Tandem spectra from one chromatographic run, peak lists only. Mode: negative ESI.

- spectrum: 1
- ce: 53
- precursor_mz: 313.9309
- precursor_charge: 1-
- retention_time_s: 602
| M/Z | Relative intensity |
| :--- | :--- |
| 61.9884 | 100.0 |
| 91.9927 | 4.8 |
| 101.0530 | 4.2 |

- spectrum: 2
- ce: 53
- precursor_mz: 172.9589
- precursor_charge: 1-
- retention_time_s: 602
| M/Z | Relative intensity |
| :--- | :--- |
| 76.9704 | 13.4 |
| 77.9700 | 9.4 |
| 91.9907 | 6.3 |
| 95.9814 | 4.7 |
| 155.9486 | 100.0 |

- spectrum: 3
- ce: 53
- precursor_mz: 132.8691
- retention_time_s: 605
| M/Z | Relative intensity |
| :--- | :--- |
| 68.9958 | 16.8 |
| 80.8791 | 2.2 |
| 91.9896 | 4.0 |
| 112.9870 | 4.8 |
| 132.8693 | 100.0 |

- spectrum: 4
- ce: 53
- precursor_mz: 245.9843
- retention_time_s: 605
| M/Z | Relative intensity |
| :--- | :--- |
| 61.9884 | 100.0 |

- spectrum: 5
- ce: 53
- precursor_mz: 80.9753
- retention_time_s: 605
| M/Z | Relative intensity |
| :--- | :--- |
| 53.4911 | 92.7 |
| 75.3355 | 96.2 |
| 75.6396 | 89.0 |
| 77.7698 | 89.2 |
| 79.3105 | 100.0 |

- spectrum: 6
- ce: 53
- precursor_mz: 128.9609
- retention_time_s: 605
| M/Z | Relative intensity |
| :--- | :--- |
| 53.9029 | 8.7 |
| 58.9423 | 9.3 |
| 59.2940 | 10.2 |
| 77.6968 | 10.0 |
| 84.9438 | 100.0 |
| 89.3200 | 10.5 |
| 97.8278 | 10.4 |

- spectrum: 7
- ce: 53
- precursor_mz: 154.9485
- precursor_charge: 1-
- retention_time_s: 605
| M/Z | Relative intensity |
| :--- | :--- |
| 62.6907 | 9.7 |
| 65.5928 | 9.7 |
| 76.9704 | 11.7 |
| 78.2528 | 9.1 |
| 91.9919 | 18.0 |
| 93.1462 | 10.2 |
| 97.6329 | 8.8 |
| 110.3967 | 12.0 |
| 128.4623 | 9.9 |
| 154.9487 | 100.0 |

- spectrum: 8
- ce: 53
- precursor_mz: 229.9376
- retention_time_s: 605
| M/Z | Relative intensity |
| :--- | :--- |
| 68.9959 | 100.0 |
| 69.9994 | 22.5 |
| 97.9325 | 22.2 |
| 106.0732 | 5.5 |
| 112.9871 | 14.0 |
| 113.9907 | 11.0 |
| 150.8507 | 5.9 |
| 183.9946 | 6.4 |

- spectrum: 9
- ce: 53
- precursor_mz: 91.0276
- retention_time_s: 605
| M/Z | Relative intensity |
| :--- | :--- |
| 57.6565 | 92.3 |
| 59.1126 | 75.5 |
| 62.2601 | 82.3 |
| 64.7798 | 86.1 |
| 69.1612 | 83.6 |
| 78.8319 | 87.4 |
| 83.9099 | 100.0 |

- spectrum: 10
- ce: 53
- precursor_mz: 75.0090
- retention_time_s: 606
| M/Z | Relative intensity |
| :--- | :--- |
| 55.5832 | 6.6 |
| 67.9230 | 7.6 |
| 72.9932 | 6.4 |
| 75.0092 | 100.0 |

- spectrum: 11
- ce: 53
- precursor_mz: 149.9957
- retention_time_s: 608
| M/Z | Relative intensity |
| :--- | :--- |
| 63.5056 | 37.8 |
| 65.2302 | 35.9 |
| 75.8095 | 44.7 |
| 78.4197 | 46.5 |
| 82.6917 | 38.7 |
| 106.0058 | 77.9 |
| 149.9960 | 100.0 |

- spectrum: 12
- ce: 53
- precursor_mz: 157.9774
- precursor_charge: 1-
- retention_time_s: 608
| M/Z | Relative intensity |
| :--- | :--- |
| 61.9884 | 100.0 |
| 91.9916 | 6.9 |
| 140.1309 | 4.1 |

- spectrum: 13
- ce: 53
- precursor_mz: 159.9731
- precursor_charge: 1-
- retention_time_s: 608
| M/Z | Relative intensity |
| :--- | :--- |
| 61.9884 | 100.0 |
| 91.9919 | 18.9 |
| 96.0507 | 4.7 |
| 128.9930 | 4.5 |
| 137.0158 | 5.0 |
| 141.8697 | 8.6 |
| 145.1524 | 4.6 |

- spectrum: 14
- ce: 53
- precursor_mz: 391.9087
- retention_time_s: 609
| M/Z | Relative intensity |
| :--- | :--- |
| 51.0679 | 4.9 |
| 61.9884 | 100.0 |
| 91.9896 | 8.7 |
| 99.9274 | 17.6 |
| 100.9274 | 7.9 |
| 214.9158 | 7.7 |
| 257.8149 | 7.1 |
| 274.8817 | 36.5 |
| 385.0381 | 6.8 |

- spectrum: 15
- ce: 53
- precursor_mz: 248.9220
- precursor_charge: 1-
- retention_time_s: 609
| M/Z | Relative intensity |
| :--- | :--- |
| 61.9884 | 25.6 |
| 67.0203 | 12.0 |
| 91.9917 | 47.5 |
| 99.9269 | 100.0 |
| 149.1381 | 13.5 |

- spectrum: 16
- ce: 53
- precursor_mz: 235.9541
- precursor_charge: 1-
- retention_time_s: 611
| M/Z | Relative intensity |
| :--- | :--- |
| 61.9884 | 100.0 |

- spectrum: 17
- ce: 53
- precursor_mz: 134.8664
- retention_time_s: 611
| M/Z | Relative intensity |
| :--- | :--- |
| 64.8516 | 2.0 |
| 78.2490 | 2.2 |
| 80.8134 | 1.9 |
| 103.7064 | 2.3 |
| 111.8521 | 2.2 |
| 134.8669 | 100.0 |

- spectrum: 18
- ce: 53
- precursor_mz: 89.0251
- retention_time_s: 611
| M/Z | Relative intensity |
| :--- | :--- |
| 55.4773 | 5.2 |
| 57.9948 | 6.3 |
| 58.9697 | 5.2 |
| 74.2840 | 6.6 |
| 89.0252 | 100.0 |

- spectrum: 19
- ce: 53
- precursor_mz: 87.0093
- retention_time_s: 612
| M/Z | Relative intensity |
| :--- | :--- |
| 51.8805 | 61.3 |
| 52.9753 | 67.8 |
| 78.2540 | 84.5 |
| 79.7874 | 80.4 |
| 87.0094 | 100.0 |

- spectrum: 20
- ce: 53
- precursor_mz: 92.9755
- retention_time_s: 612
| M/Z | Relative intensity |
| :--- | :--- |
| 51.9348 | 42.0 |
| 57.0116 | 35.8 |
| 65.0146 | 100.0 |
| 65.9987 | 51.8 |

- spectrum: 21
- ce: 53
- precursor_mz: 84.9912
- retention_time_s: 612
| M/Z | Relative intensity |
| :--- | :--- |
| 58.8605 | 15.2 |
| 80.6887 | 14.4 |
| 84.9911 | 100.0 |

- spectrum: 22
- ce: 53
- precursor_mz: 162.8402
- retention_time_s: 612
| M/Z | Relative intensity |
| :--- | :--- |
| 61.9882 | 31.4 |
| 66.0318 | 26.3 |
| 70.9733 | 27.1 |
| 91.9919 | 46.8 |
| 118.9944 | 40.8 |
| 162.8407 | 100.0 |

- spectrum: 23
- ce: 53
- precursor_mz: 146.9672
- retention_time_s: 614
| M/Z | Relative intensity |
| :--- | :--- |
| 61.9884 | 100.0 |

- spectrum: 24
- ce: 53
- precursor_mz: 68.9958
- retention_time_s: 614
| M/Z | Relative intensity |
| :--- | :--- |
| 53.5065 | 100.0 |

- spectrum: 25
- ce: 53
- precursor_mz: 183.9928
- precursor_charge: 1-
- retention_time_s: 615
| M/Z | Relative intensity |
| :--- | :--- |
| 68.9959 | 100.0 |
| 69.9993 | 41.6 |
| 76.0844 | 5.4 |
| 91.9891 | 6.7 |
| 112.9873 | 9.0 |
| 113.9905 | 22.3 |
| 137.9069 | 12.3 |

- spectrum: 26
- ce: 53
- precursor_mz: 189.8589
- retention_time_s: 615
| M/Z | Relative intensity |
| :--- | :--- |
| 53.0467 | 4.8 |
| 61.9884 | 100.0 |
| 91.9912 | 11.0 |
| 113.9943 | 5.6 |
| 116.8420 | 6.0 |
| 140.1634 | 7.0 |
| 143.8665 | 54.0 |
| 161.8774 | 30.6 |

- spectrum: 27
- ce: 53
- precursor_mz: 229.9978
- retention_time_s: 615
| M/Z | Relative intensity |
| :--- | :--- |
| 68.9959 | 100.0 |
| 69.9994 | 25.7 |
| 97.9325 | 39.0 |
| 112.9874 | 22.4 |
| 113.9904 | 19.9 |

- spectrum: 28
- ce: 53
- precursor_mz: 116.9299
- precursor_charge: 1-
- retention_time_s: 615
| M/Z | Relative intensity |
| :--- | :--- |
| 53.7720 | 6.0 |
| 56.4700 | 8.0 |
| 59.5170 | 5.7 |
| 59.6003 | 6.3 |
| 73.0297 | 14.1 |
| 85.3694 | 7.9 |
| 99.9269 | 100.0 |
| 116.9302 | 52.6 |

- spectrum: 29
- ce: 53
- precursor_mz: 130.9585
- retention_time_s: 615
| M/Z | Relative intensity |
| :--- | :--- |
| 61.4689 | 38.7 |
| 63.6841 | 44.8 |
| 86.9412 | 83.8 |
| 91.9903 | 100.0 |

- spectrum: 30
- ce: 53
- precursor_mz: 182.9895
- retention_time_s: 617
| M/Z | Relative intensity |
| :--- | :--- |
| 68.9959 | 100.0 |
| 112.9871 | 25.4 |

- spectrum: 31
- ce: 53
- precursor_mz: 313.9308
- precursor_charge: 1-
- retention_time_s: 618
| M/Z | Relative intensity |
| :--- | :--- |
| 61.9884 | 100.0 |

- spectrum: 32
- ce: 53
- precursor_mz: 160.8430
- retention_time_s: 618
| M/Z | Relative intensity |
| :--- | :--- |
| 61.9885 | 45.7 |
| 91.9903 | 100.0 |
| 118.8961 | 31.3 |
| 157.8809 | 30.3 |
| 160.8441 | 98.0 |

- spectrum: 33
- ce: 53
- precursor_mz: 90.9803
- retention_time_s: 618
| M/Z | Relative intensity |
| :--- | :--- |
| 54.9422 | 79.4 |
| 57.6693 | 90.9 |
| 60.4574 | 91.3 |
| 60.5265 | 100.0 |
| 67.3507 | 97.5 |

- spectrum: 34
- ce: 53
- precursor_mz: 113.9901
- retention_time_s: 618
| M/Z | Relative intensity |
| :--- | :--- |
| 53.0496 | 18.9 |
| 68.9959 | 92.9 |
| 69.9993 | 100.0 |
| 72.0237 | 24.3 |
| 75.9666 | 24.6 |
| 91.9906 | 40.6 |
| 94.9250 | 21.8 |
| 99.9036 | 23.0 |
| 108.9719 | 24.2 |

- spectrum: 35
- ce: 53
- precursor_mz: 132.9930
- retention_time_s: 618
| M/Z | Relative intensity |
| :--- | :--- |
| 80.3029 | 39.1 |
| 81.3140 | 32.1 |
| 90.0374 | 41.4 |
| 91.0577 | 34.6 |
| 97.6906 | 34.0 |
| 103.7390 | 35.0 |
| 107.2543 | 33.6 |
| 109.5384 | 34.7 |
| 112.9871 | 100.0 |

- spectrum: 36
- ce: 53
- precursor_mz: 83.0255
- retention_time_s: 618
| M/Z | Relative intensity |
| :--- | :--- |
| 50.0205 | 11.3 |
| 78.4819 | 10.7 |
| 83.0256 | 100.0 |

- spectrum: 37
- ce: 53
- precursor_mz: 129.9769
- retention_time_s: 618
| M/Z | Relative intensity |
| :--- | :--- |
| 53.6746 | 4.3 |
| 60.6012 | 5.3 |
| 61.9884 | 100.0 |
| 65.8659 | 5.3 |
| 69.2119 | 5.7 |
| 76.9308 | 4.9 |
| 80.1613 | 5.8 |
| 89.2603 | 5.8 |
| 91.9905 | 5.8 |
| 94.4754 | 5.8 |

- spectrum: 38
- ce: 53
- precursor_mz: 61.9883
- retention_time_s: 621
| M/Z | Relative intensity |
| :--- | :--- |
| 61.9884 | 100.0 |

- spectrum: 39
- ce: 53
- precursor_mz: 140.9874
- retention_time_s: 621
| M/Z | Relative intensity |
| :--- | :--- |
| 52.9277 | 14.8 |
| 63.9277 | 13.8 |
| 68.9959 | 100.0 |
| 72.8847 | 16.8 |
| 76.9707 | 38.5 |
| 91.9925 | 39.2 |

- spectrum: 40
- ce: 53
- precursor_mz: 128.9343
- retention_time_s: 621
| M/Z | Relative intensity |
| :--- | :--- |
| 51.2373 | 7.1 |
| 55.9179 | 9.7 |
| 69.5387 | 9.3 |
| 77.6926 | 9.9 |
| 78.5525 | 7.7 |
| 79.7840 | 9.9 |
| 84.9437 | 100.0 |
| 91.9900 | 27.5 |

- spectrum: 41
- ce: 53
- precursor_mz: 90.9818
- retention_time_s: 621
| M/Z | Relative intensity |
| :--- | :--- |
| 62.8569 | 80.2 |
| 65.1860 | 100.0 |

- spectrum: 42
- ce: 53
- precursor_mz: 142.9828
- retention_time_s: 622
| M/Z | Relative intensity |
| :--- | :--- |
| 51.8941 | 73.5 |
| 55.6764 | 100.0 |
| 57.4775 | 76.7 |
| 64.9806 | 95.9 |
| 86.2389 | 87.3 |
| 99.5525 | 95.5 |
| 101.4176 | 98.9 |
| 115.1544 | 95.9 |

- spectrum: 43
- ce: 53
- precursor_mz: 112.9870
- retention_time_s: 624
| M/Z | Relative intensity |
| :--- | :--- |
| 68.9959 | 100.0 |

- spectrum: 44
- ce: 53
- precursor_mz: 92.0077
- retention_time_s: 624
| M/Z | Relative intensity |
| :--- | :--- |
| 81.5739 | 98.0 |
| 89.1530 | 100.0 |

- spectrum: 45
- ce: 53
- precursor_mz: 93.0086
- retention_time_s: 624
| M/Z | Relative intensity |
| :--- | :--- |
| 65.0145 | 76.7 |
| 65.9987 | 51.0 |
| 69.0257 | 52.1 |
| 93.0101 | 100.0 |

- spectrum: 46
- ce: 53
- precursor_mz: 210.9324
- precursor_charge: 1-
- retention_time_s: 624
| M/Z | Relative intensity |
| :--- | :--- |
| 58.9492 | 14.6 |
| 68.0626 | 16.1 |
| 68.9960 | 100.0 |
| 73.8933 | 19.4 |
| 91.9925 | 30.1 |
| 119.9862 | 19.4 |
| 154.9485 | 56.4 |
| 208.1817 | 20.7 |

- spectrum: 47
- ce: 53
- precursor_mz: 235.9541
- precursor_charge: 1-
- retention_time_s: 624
| M/Z | Relative intensity |
| :--- | :--- |
| 61.9884 | 100.0 |
| 62.9856 | 4.2 |

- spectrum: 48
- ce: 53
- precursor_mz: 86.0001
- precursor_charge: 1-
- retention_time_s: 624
| M/Z | Relative intensity |
| :--- | :--- |
| 63.9666 | 9.0 |
| 75.7134 | 8.5 |
| 86.0003 | 100.0 |

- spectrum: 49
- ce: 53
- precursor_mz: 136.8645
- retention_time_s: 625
| M/Z | Relative intensity |
| :--- | :--- |
| 58.9621 | 6.2 |
| 91.9916 | 16.0 |
| 93.0355 | 15.6 |
| 134.9375 | 8.1 |
| 136.8643 | 100.0 |

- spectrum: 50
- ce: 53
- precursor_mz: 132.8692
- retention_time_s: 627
| M/Z | Relative intensity |
| :--- | :--- |
| 59.0158 | 2.8 |
| 65.0501 | 2.9 |
| 68.9959 | 24.8 |
| 91.9912 | 6.7 |
| 112.9875 | 3.7 |
| 132.8694 | 100.0 |

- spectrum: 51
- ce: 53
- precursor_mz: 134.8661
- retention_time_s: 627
| M/Z | Relative intensity |
| :--- | :--- |
| 67.0483 | 3.3 |
| 89.0253 | 3.3 |
| 91.9890 | 4.3 |
| 91.9935 | 5.1 |
| 134.8669 | 100.0 |

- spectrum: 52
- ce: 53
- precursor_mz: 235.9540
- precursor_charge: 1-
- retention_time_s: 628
| M/Z | Relative intensity |
| :--- | :--- |
| 61.9885 | 100.0 |
| 63.9927 | 4.9 |

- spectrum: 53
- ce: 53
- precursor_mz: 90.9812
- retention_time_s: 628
| M/Z | Relative intensity |
| :--- | :--- |
| 50.2801 | 90.9 |
| 60.0520 | 89.9 |
| 68.4165 | 100.0 |

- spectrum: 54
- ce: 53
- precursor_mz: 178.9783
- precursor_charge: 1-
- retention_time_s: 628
| M/Z | Relative intensity |
| :--- | :--- |
| 55.9619 | 8.8 |
| 84.9912 | 100.0 |
| 86.0649 | 9.6 |
| 91.9889 | 20.6 |
| 91.9941 | 11.4 |
| 95.0476 | 10.0 |
| 120.8475 | 7.9 |

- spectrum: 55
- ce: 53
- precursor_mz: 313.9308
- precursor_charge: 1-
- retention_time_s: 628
| M/Z | Relative intensity |
| :--- | :--- |
| 61.9883 | 100.0 |
| 121.8647 | 4.1 |
| 171.1523 | 4.3 |

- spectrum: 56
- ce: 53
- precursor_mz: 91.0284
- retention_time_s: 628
| M/Z | Relative intensity |
| :--- | :--- |
| 53.8941 | 80.7 |
| 54.9518 | 73.0 |
| 55.9701 | 76.7 |
| 56.0626 | 88.6 |
| 56.0879 | 77.4 |
| 58.8928 | 87.3 |
| 59.0182 | 84.9 |
| 59.0225 | 100.0 |
| 62.8895 | 87.4 |
| 63.8934 | 88.9 |
| 66.0684 | 84.0 |
| 67.0563 | 92.2 |
| 70.0144 | 94.6 |
| 71.0801 | 77.5 |
| 73.8757 | 85.8 |

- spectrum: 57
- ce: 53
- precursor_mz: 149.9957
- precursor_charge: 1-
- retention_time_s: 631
| M/Z | Relative intensity |
| :--- | :--- |
| 50.4133 | 26.0 |
| 56.1834 | 38.8 |
| 73.1432 | 30.9 |
| 91.5344 | 37.2 |
| 115.4320 | 37.0 |
| 133.9022 | 33.9 |
| 149.9960 | 100.0 |

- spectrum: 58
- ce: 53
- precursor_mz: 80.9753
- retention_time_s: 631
| M/Z | Relative intensity |
| :--- | :--- |
| 53.6162 | 100.0 |
| 55.7684 | 93.8 |
| 61.5106 | 79.0 |
| 62.9452 | 73.4 |
| 76.0267 | 82.6 |

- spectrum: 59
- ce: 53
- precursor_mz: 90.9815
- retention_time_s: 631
| M/Z | Relative intensity |
| :--- | :--- |
| 78.1322 | 100.0 |
| 83.3007 | 97.6 |

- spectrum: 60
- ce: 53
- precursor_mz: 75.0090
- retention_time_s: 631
| M/Z | Relative intensity |
| :--- | :--- |
| 55.2042 | 4.4 |
| 56.1741 | 4.7 |
| 75.0091 | 100.0 |

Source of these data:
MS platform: Thermo Q Exactive Orbitrap
Run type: blank
Dataset: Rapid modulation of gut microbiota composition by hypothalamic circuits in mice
